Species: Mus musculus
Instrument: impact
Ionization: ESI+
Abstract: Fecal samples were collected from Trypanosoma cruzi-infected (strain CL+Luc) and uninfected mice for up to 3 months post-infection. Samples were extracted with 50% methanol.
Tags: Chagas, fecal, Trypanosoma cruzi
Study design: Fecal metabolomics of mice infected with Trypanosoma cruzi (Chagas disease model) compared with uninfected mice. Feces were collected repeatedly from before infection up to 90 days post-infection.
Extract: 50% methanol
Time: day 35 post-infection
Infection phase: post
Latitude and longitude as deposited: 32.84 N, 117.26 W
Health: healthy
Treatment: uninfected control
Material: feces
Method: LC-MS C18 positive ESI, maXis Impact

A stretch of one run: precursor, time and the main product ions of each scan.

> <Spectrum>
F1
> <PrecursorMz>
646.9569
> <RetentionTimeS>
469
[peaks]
[81.0363, 10]
[81.0769, 11]
[87.0514, 23]
[99.0858, 14]
[103.0433, 40]
[108.0915, 20]
[115.0808, 32]
[117.0961, 100]
[157.1256, 28]
[163.1042, 19]
[165.0968, 22]
[175.1359, 58]
[186.1269, 15]
[233.1800, 38]
[289.1292, 9]
[291.2203, 10]
[313.2055, 16]
[331.2199, 18]
[347.1709, 30]
[405.2166, 13]
[447.2902, 17]
[463.2554, 20]
[464.2439, 9]
[471.3841, 30]
[472.3857, 21]
[521.2964, 22]
[522.2983, 15]
[579.3339, 23]
[580.3495, 11]
[620.4091, 37]
[620.9142, 16]
[637.3806, 33]
[643.4305, 26]
[643.9362, 10]

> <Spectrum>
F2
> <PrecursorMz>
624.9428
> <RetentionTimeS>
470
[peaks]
[87.0497, 4]
[99.0861, 3]
[103.0436, 8]
[115.0801, 4]
[117.0955, 16]
[147.0707, 3]
[157.1280, 3]
[175.1377, 11]
[233.1794, 7]
[263.1521, 3]
[361.1866, 4]
[393.9746, 3]
[419.2224, 5]
[477.2690, 5]
[477.9862, 4]
[535.3066, 7]
[540.0058, 11]
[558.0222, 4]
[593.3553, 5]
[621.4186, 3]
[622.0312, 100]
[623.0313, 14]

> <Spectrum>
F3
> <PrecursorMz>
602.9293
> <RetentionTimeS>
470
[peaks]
[87.0485, 28]
[99.0853, 27]
[103.0442, 50]
[108.0921, 31]
[115.0810, 21]
[117.0960, 100]
[135.1202, 11]
[157.1085, 40]
[161.0872, 25]
[165.0947, 60]
[175.1372, 89]
[186.1289, 26]
[215.1496, 10]
[219.1249, 18]
[233.1787, 57]
[255.1610, 25]
[313.2022, 17]
[317.1595, 15]
[371.2427, 15]
[375.2021, 33]
[376.1982, 10]
[389.2506, 19]
[433.2457, 31]
[447.2953, 17]
[489.2649, 10]
[491.2833, 35]
[505.3203, 11]
[549.3229, 46]
[563.3831, 13]
[576.3877, 31]
[576.8849, 23]
[601.3607, 11]

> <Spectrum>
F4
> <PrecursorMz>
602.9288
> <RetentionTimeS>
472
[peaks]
[81.0370, 25]
[99.0826, 28]
[103.0437, 50]
[108.0877, 20]
[115.0804, 32]
[117.0956, 77]
[137.1148, 12]
[143.0785, 12]
[157.1092, 12]
[157.1250, 17]
[161.0872, 24]
[165.0966, 32]
[175.1367, 100]
[179.0979, 13]
[214.0541, 14]
[219.1250, 14]
[233.1785, 23]
[313.2050, 27]
[375.2000, 47]
[389.2537, 38]
[433.2421, 44]
[487.3210, 15]
[491.2823, 23]
[549.3249, 37]
[576.3915, 22]
[599.9050, 30]
[601.4127, 14]

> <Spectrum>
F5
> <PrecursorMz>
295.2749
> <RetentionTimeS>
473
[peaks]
[69.0751, 8]
[79.0592, 21]
[81.0746, 49]
[83.0916, 38]
[91.0592, 22]
[93.0752, 40]
[95.0908, 100]
[97.0695, 16]
[97.1061, 29]
[105.0753, 43]
[107.0903, 40]
[109.1065, 57]
[111.0854, 10]
[111.1203, 10]
[119.0898, 34]
[121.1057, 30]
[123.0847, 12]
[123.1215, 24]
[133.1055, 57]
[135.1212, 19]
[137.1024, 11]
[137.1353, 17]
[139.1163, 12]
[147.1209, 56]
[149.1355, 21]
[151.1169, 9]
[151.1563, 7]
[161.1367, 32]
[163.1510, 13]
[175.1532, 22]
[179.1461, 9]
[181.1641, 11]
[189.1682, 11]
[203.1843, 8]
[245.2301, 30]
[263.2401, 24]

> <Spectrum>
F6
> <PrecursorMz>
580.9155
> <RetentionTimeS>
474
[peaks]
[87.0497, 17]
[108.0903, 27]
[115.0812, 30]
[117.0597, 28]
[117.0955, 100]
[118.0975, 13]
[131.0734, 13]
[157.1068, 24]
[157.1230, 34]
[175.0967, 15]
[175.1362, 89]
[233.1782, 42]
[313.1818, 15]
[331.1701, 26]
[331.2124, 16]
[371.2310, 16]
[389.2213, 32]
[429.2797, 15]
[447.2585, 41]
[447.2978, 19]
[448.2670, 22]
[505.2972, 32]
[554.3758, 58]
[554.8707, 32]
[563.3326, 32]

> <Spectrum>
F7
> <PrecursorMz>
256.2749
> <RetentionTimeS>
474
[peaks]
[88.0806, 100]
[102.0966, 53]
[186.1886, 25]

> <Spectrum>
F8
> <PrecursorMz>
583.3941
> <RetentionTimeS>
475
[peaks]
[81.0332, 12]
[99.0854, 11]
[117.0586, 57]
[117.0956, 100]
[157.1251, 11]
[175.0999, 12]
[175.1373, 48]
[176.1395, 12]
[186.1282, 22]
[233.1790, 22]
[313.2056, 30]
[331.1739, 24]
[331.2137, 20]
[371.2432, 11]
[389.2169, 50]
[429.2764, 16]
[445.2552, 11]
[447.2593, 54]
[448.2612, 17]
[487.3234, 19]
[488.3335, 12]
[505.2940, 38]
[505.3410, 11]
[554.3785, 90]
[554.8701, 30]
[561.3138, 13]
[563.3395, 55]
[564.3445, 24]

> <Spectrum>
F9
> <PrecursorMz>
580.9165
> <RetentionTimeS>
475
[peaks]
[87.0486, 12]
[99.0870, 32]
[108.0892, 15]
[115.0794, 17]
[117.0612, 43]
[117.0963, 100]
[131.0741, 29]
[137.1140, 20]
[157.0508, 13]
[157.1076, 29]
[173.0991, 13]
[175.1020, 21]
[175.1378, 74]
[186.1286, 14]
[233.1803, 32]
[273.1612, 15]
[313.1710, 27]
[313.2010, 18]
[331.1892, 20]
[371.2375, 18]
[389.2157, 64]
[389.2514, 35]
[447.2582, 54]
[487.3267, 14]
[505.2968, 27]
[545.3671, 16]
[554.3727, 50]
[554.8754, 23]
[563.3491, 26]
[564.3243, 16]

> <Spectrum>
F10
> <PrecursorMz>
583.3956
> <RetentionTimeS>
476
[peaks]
[59.0582, 17]
[81.0356, 25]
[99.0862, 33]
[115.0797, 26]
[117.0600, 43]
[117.0953, 84]
[121.1053, 19]
[157.1103, 19]
[157.1302, 17]
[175.1404, 61]
[233.1376, 17]
[233.1759, 32]
[255.1618, 24]
[291.2226, 24]
[313.1648, 24]
[313.2038, 21]
[331.1704, 36]
[331.2114, 30]
[371.2538, 19]
[389.2188, 77]
[389.2551, 39]
[447.2545, 96]
[448.2661, 22]
[505.3062, 71]
[506.2951, 18]
[545.3609, 17]
[554.3710, 100]
[554.8736, 69]
[555.3661, 25]
[561.3323, 20]
[563.3400, 48]
[581.4149, 20]

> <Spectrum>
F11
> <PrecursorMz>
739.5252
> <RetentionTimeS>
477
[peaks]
[86.1014, 8]
[87.0492, 4]
[99.0852, 4]
[103.0452, 3]
[108.0908, 8]
[115.0809, 4]
[116.0747, 5]
[117.0953, 12]
[120.0850, 11]
[157.1280, 5]
[175.1370, 7]
[233.1721, 7]
[263.1422, 12]
[264.1454, 3]
[336.2972, 3]
[346.2717, 4]
[459.3595, 16]
[460.3665, 6]
[737.4845, 100]
[737.9883, 77]

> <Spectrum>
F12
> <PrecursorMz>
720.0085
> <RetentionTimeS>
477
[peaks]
[87.0477, 15]
[89.0652, 18]
[99.0865, 19]
[101.1009, 10]
[103.0441, 38]
[103.0824, 13]
[108.0887, 17]
[115.0817, 26]
[117.0960, 96]
[133.0902, 19]
[134.0924, 12]
[151.0718, 19]
[157.1265, 34]
[175.1362, 100]
[180.0890, 10]
[215.1486, 22]
[233.1771, 41]
[291.2220, 18]
[319.1367, 11]
[331.2084, 12]
[355.1985, 9]
[377.1750, 17]
[389.2534, 15]
[435.2213, 14]
[447.2880, 14]
[493.2600, 16]
[505.3392, 17]
[551.3074, 12]
[609.3476, 12]
[667.3881, 29]
[693.9627, 10]
[715.9819, 15]
[716.4797, 75]
[716.9675, 32]
[717.4289, 12]
[717.4805, 10]

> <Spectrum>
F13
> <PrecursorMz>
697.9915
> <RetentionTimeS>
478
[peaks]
[87.0500, 26]
[99.0860, 43]
[103.0434, 34]
[115.0799, 29]
[117.0953, 96]
[131.0744, 18]
[133.0898, 24]
[157.1078, 31]
[157.1265, 38]
[158.0774, 24]
[175.1365, 100]
[186.1268, 22]
[207.1305, 12]
[233.1754, 30]
[235.1212, 23]
[253.1340, 21]
[255.1606, 12]
[291.2172, 20]
[293.1611, 28]
[311.1739, 12]
[331.2114, 13]
[333.1569, 23]
[371.2390, 13]
[389.2550, 19]
[391.1963, 17]
[429.2837, 13]
[449.2406, 23]
[507.2727, 24]
[565.3213, 38]
[623.3681, 17]
[671.4451, 17]
[671.9515, 17]
[681.4083, 19]
[694.4680, 49]
[694.9650, 20]
[695.4543, 19]

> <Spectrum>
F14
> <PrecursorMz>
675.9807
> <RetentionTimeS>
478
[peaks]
[87.0499, 44]
[99.0848, 27]
[103.0424, 37]
[115.0798, 48]
[117.0954, 99]
[118.1009, 14]
[131.0770, 11]
[133.0908, 20]
[157.1090, 22]
[157.1278, 21]
[163.1012, 22]
[175.1356, 100]
[176.1365, 11]
[186.1282, 20]
[207.1268, 11]
[215.1499, 13]
[233.1799, 41]
[234.1824, 10]
[249.1394, 10]
[255.1611, 16]
[291.2220, 11]
[313.2047, 32]
[347.1721, 15]
[371.2433, 13]
[389.2550, 23]
[405.2129, 26]
[429.2844, 12]
[447.2967, 24]
[463.2533, 23]
[521.2889, 19]
[579.3388, 20]
[619.3968, 11]
[637.3784, 28]
[650.4561, 11]
[672.4504, 15]
[672.9527, 18]

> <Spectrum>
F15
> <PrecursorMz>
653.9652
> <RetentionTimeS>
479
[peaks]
[87.0488, 26]
[97.0725, 7]
[99.0860, 19]
[103.0432, 49]
[108.0923, 29]
[115.0803, 35]
[117.0954, 100]
[118.0987, 13]
[131.0744, 19]
[147.0686, 18]
[157.1255, 25]
[175.1362, 87]
[176.1415, 8]
[186.1274, 12]
[204.1570, 10]
[205.1102, 16]
[231.1594, 8]
[233.1802, 28]
[255.1650, 9]
[291.2164, 10]
[303.1465, 9]
[313.2019, 28]
[331.2094, 14]
[389.2494, 16]
[419.2264, 19]
[447.2911, 9]
[477.2628, 14]
[487.3237, 14]
[505.3436, 9]
[535.3002, 19]
[545.3740, 9]
[593.3447, 17]
[627.4179, 15]
[627.9229, 12]
[651.3931, 19]
[652.3940, 13]

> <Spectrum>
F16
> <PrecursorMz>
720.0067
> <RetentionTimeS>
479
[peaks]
[87.0495, 12]
[99.0869, 23]
[103.0446, 10]
[115.0800, 7]
[117.0961, 64]
[131.0713, 8]
[133.0896, 18]
[137.1134, 7]
[157.1245, 11]
[175.1363, 32]
[177.1160, 12]
[186.1269, 15]
[191.0932, 7]
[215.1479, 9]
[233.1798, 21]
[291.2160, 12]
[313.1975, 11]
[319.1397, 8]
[327.2040, 9]
[331.2163, 8]
[371.2420, 7]
[377.1803, 11]
[389.2503, 9]
[447.3029, 10]
[551.2985, 13]
[561.3679, 7]
[609.3441, 10]
[610.3437, 7]
[667.3859, 27]
[668.3896, 21]
[715.9738, 28]
[716.4198, 15]
[716.4767, 100]
[716.9767, 44]
[717.4863, 13]

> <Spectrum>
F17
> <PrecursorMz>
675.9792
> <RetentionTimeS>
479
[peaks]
[81.0366, 11]
[87.0493, 16]
[89.0631, 13]
[99.0854, 36]
[103.0438, 40]
[108.0906, 30]
[115.0799, 22]
[117.0958, 100]
[118.0989, 11]
[131.0736, 14]
[133.0906, 18]
[157.1056, 22]
[157.1261, 33]
[163.1012, 17]
[175.1375, 94]
[186.1277, 22]
[191.0948, 11]
[233.1790, 45]
[249.1413, 13]
[255.1599, 15]
[313.2009, 25]
[331.2136, 16]
[347.1730, 15]
[387.2199, 9]
[389.2505, 26]
[405.2105, 23]
[447.2950, 9]
[463.2521, 23]
[521.2961, 18]
[563.3766, 9]
[579.3348, 24]
[637.3809, 27]
[638.3818, 9]
[649.4388, 16]
[672.4565, 20]

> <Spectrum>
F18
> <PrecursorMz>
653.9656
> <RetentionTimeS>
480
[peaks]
[87.0498, 38]
[99.0862, 32]
[101.0992, 10]
[103.0433, 27]
[108.0904, 18]
[115.0799, 35]
[117.0955, 100]
[147.0691, 19]
[157.1106, 24]
[157.1220, 24]
[175.1371, 85]
[176.1422, 15]
[186.1293, 12]
[205.1118, 23]
[233.1768, 34]
[291.2144, 8]
[292.2238, 9]
[303.1471, 11]
[313.1994, 19]
[331.2134, 11]
[361.1869, 32]
[371.2417, 11]
[389.2512, 24]
[419.2284, 26]
[420.2236, 11]
[429.2836, 11]
[447.2939, 12]
[477.2689, 28]
[505.3408, 12]
[535.3098, 26]
[593.3485, 33]
[621.4114, 10]
[627.4167, 17]
[627.9210, 10]
[651.3900, 15]
[652.4029, 9]

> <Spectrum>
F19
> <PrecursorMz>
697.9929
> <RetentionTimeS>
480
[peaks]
[99.0851, 14]
[103.0426, 21]
[108.0910, 24]
[115.0794, 29]
[117.0952, 76]
[118.0995, 13]
[133.0901, 16]
[157.1085, 25]
[159.1403, 13]
[175.1370, 66]
[176.1407, 10]
[186.1276, 15]
[207.1279, 15]
[233.1786, 30]
[234.1850, 13]
[235.1221, 24]
[291.2220, 11]
[313.2063, 15]
[371.2392, 11]
[389.2570, 18]
[391.1963, 15]
[447.2982, 12]
[449.2367, 18]
[507.2792, 15]
[565.3195, 23]
[623.3600, 25]
[624.3674, 13]
[671.4437, 15]
[671.9553, 11]
[681.3945, 17]
[682.4122, 9]
[693.9542, 14]
[694.4626, 100]
[694.9690, 43]
[695.4194, 12]
[695.4636, 26]

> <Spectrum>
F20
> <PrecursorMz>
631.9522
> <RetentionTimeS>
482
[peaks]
[87.0495, 31]
[99.0864, 46]
[103.0439, 47]
[108.0911, 40]
[115.0786, 18]
[117.0953, 100]
[118.0967, 10]
[133.0901, 26]
[137.1125, 20]
[157.1091, 27]
[157.1269, 34]
[161.0840, 15]
[175.1372, 76]
[186.1276, 15]
[233.1782, 37]
[255.1595, 12]
[291.2186, 10]
[313.2041, 21]
[317.1624, 9]
[331.2119, 12]
[371.2454, 12]
[375.2017, 27]
[389.2549, 25]
[429.2822, 12]
[433.2412, 24]
[447.3004, 12]
[491.2822, 29]
[549.3237, 40]
[550.3323, 13]
[605.4096, 21]
[605.9030, 9]
[607.3652, 33]
[629.4366, 9]

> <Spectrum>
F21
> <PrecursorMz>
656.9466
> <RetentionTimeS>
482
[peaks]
[87.0492, 15]
[99.0853, 23]
[103.0441, 41]
[108.0911, 20]
[115.0803, 21]
[117.0953, 100]
[131.0755, 16]
[147.0692, 15]
[157.1075, 41]
[157.1256, 21]
[172.0934, 14]
[175.1361, 56]
[186.1266, 20]
[233.1779, 32]
[255.1597, 16]
[313.1991, 24]
[314.2051, 11]
[331.2137, 28]
[361.1839, 47]
[371.2430, 15]
[389.2520, 32]
[419.2271, 39]
[420.2311, 22]
[447.2955, 18]
[477.2703, 45]
[535.3146, 35]
[536.3155, 15]
[593.3547, 49]
[594.3631, 13]
[627.4244, 35]
[651.3907, 50]
[652.3942, 16]
[653.3996, 13]
[654.4125, 12]

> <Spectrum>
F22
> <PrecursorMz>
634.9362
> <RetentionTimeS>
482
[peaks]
[81.0355, 19]
[87.0491, 43]
[99.0864, 41]
[101.1013, 11]
[103.0437, 35]
[108.0909, 49]
[115.0807, 39]
[117.0959, 100]
[157.1079, 26]
[157.1299, 31]
[161.0837, 34]
[175.1353, 76]
[179.1060, 18]
[186.1303, 21]
[219.1250, 15]
[233.1778, 36]
[255.1645, 18]
[313.1999, 30]
[331.2120, 22]
[337.2401, 11]
[371.2403, 18]
[375.2024, 31]
[389.2493, 28]
[390.2570, 13]
[433.2402, 39]
[447.2926, 22]
[487.3149, 12]
[491.2851, 38]
[492.2877, 12]
[505.3365, 18]
[549.3287, 49]
[605.4095, 35]
[605.9100, 25]
[607.3695, 44]

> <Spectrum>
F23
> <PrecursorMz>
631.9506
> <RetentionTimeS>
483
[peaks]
[81.0382, 14]
[87.0506, 13]
[99.0854, 24]
[103.0445, 49]
[108.0899, 22]
[115.0810, 19]
[117.0956, 100]
[133.0924, 17]
[157.1218, 27]
[161.0869, 18]
[175.1363, 67]
[179.1002, 9]
[186.1288, 15]
[219.1273, 12]
[233.1786, 35]
[234.1824, 9]
[255.1604, 10]
[291.2145, 12]
[313.1991, 17]
[317.1608, 12]
[331.2119, 11]
[371.2457, 10]
[375.2022, 24]
[376.2119, 8]
[389.2520, 35]
[433.2442, 47]
[447.2944, 24]
[491.2883, 38]
[549.3275, 33]
[550.3318, 12]
[605.4137, 23]
[607.3642, 27]
[608.3698, 13]
[621.4069, 9]
[628.4213, 9]

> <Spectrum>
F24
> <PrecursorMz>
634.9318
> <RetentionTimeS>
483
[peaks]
[81.0376, 17]
[87.0494, 33]
[99.0846, 29]
[103.0444, 38]
[108.0910, 24]
[115.0808, 20]
[117.0954, 100]
[133.0904, 13]
[157.1258, 32]
[161.0854, 19]
[175.1377, 69]
[186.1269, 27]
[219.1262, 18]
[233.1779, 41]
[255.1602, 25]
[299.1499, 12]
[313.1998, 36]
[317.1573, 25]
[331.2122, 32]
[371.2451, 18]
[375.2004, 43]
[389.2555, 41]
[433.2411, 61]
[447.2959, 28]
[491.2816, 56]
[492.2801, 11]
[549.3228, 46]
[563.3810, 12]
[589.3641, 12]
[605.4102, 39]
[605.9136, 21]
[607.3655, 53]
[608.3743, 15]

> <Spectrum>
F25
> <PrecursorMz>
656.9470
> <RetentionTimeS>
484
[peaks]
[87.0495, 26]
[99.0852, 31]
[103.0442, 32]
[115.0797, 36]
[117.0965, 100]
[131.0755, 62]
[133.0887, 26]
[157.1238, 35]
[175.1363, 52]
[176.1431, 14]
[233.1777, 19]
[255.1646, 18]
[313.2019, 20]
[329.2015, 15]
[331.2152, 28]
[361.1848, 15]
[371.2401, 14]
[389.2524, 27]
[419.2242, 45]
[477.2663, 31]
[535.3118, 33]
[563.3829, 28]
[593.3511, 32]
[627.4271, 20]
[651.3875, 26]
[655.3504, 19]
[655.4327, 22]

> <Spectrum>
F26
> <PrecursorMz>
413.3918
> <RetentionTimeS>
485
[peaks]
[81.0755, 7]
[107.0880, 7]
[135.1199, 8]
[147.1208, 4]
[149.1000, 100]
[150.1034, 20]
[151.0797, 71]
[151.1076, 4]
[174.1086, 4]
[175.1141, 5]
[177.0930, 7]
[189.0968, 5]
[189.1312, 57]
[190.1354, 7]
[191.1145, 6]
[203.1105, 4]
[203.1476, 4]
[205.1257, 13]
[217.1645, 4]

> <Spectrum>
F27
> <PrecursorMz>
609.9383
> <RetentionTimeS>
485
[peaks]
[87.0496, 15]
[89.0659, 21]
[99.0858, 38]
[108.0898, 16]
[117.0604, 26]
[117.0957, 95]
[135.1204, 17]
[157.1259, 40]
[175.1372, 100]
[184.0762, 22]
[186.1279, 39]
[233.1784, 60]
[255.1571, 18]
[279.2390, 16]
[291.2202, 15]
[313.2013, 31]
[331.1835, 15]
[389.2182, 22]
[389.2545, 23]
[390.2254, 16]
[429.2772, 19]
[447.2592, 29]
[449.2738, 15]
[462.2664, 17]
[505.3010, 29]
[545.3697, 18]
[548.0182, 16]
[563.3373, 25]
[583.3990, 55]
[583.8953, 33]
[607.3997, 24]

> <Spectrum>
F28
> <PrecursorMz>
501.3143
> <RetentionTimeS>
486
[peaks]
[117.0967, 17]
[498.3680, 20]
[499.2836, 34]
[499.3466, 97]
[499.3763, 100]

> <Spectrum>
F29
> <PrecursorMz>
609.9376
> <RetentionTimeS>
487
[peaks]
[87.0502, 21]
[99.0874, 28]
[117.0592, 45]
[117.0963, 100]
[118.0999, 26]
[157.0872, 13]
[157.1110, 26]
[175.0991, 23]
[175.1352, 70]
[186.1277, 14]
[233.1771, 42]
[255.1618, 18]
[291.2159, 23]
[313.1677, 16]
[313.2019, 35]
[331.1728, 22]
[331.2060, 14]
[332.2093, 16]
[371.2087, 13]
[389.2159, 45]
[389.2562, 29]
[447.2585, 53]
[447.2946, 30]
[448.3014, 15]
[505.2987, 49]
[506.3052, 19]
[563.3445, 31]
[574.3994, 17]
[583.3941, 66]
[583.8876, 26]
[584.3923, 15]
[607.0519, 15]

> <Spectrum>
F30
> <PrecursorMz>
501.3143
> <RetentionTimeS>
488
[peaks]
[499.3411, 100]
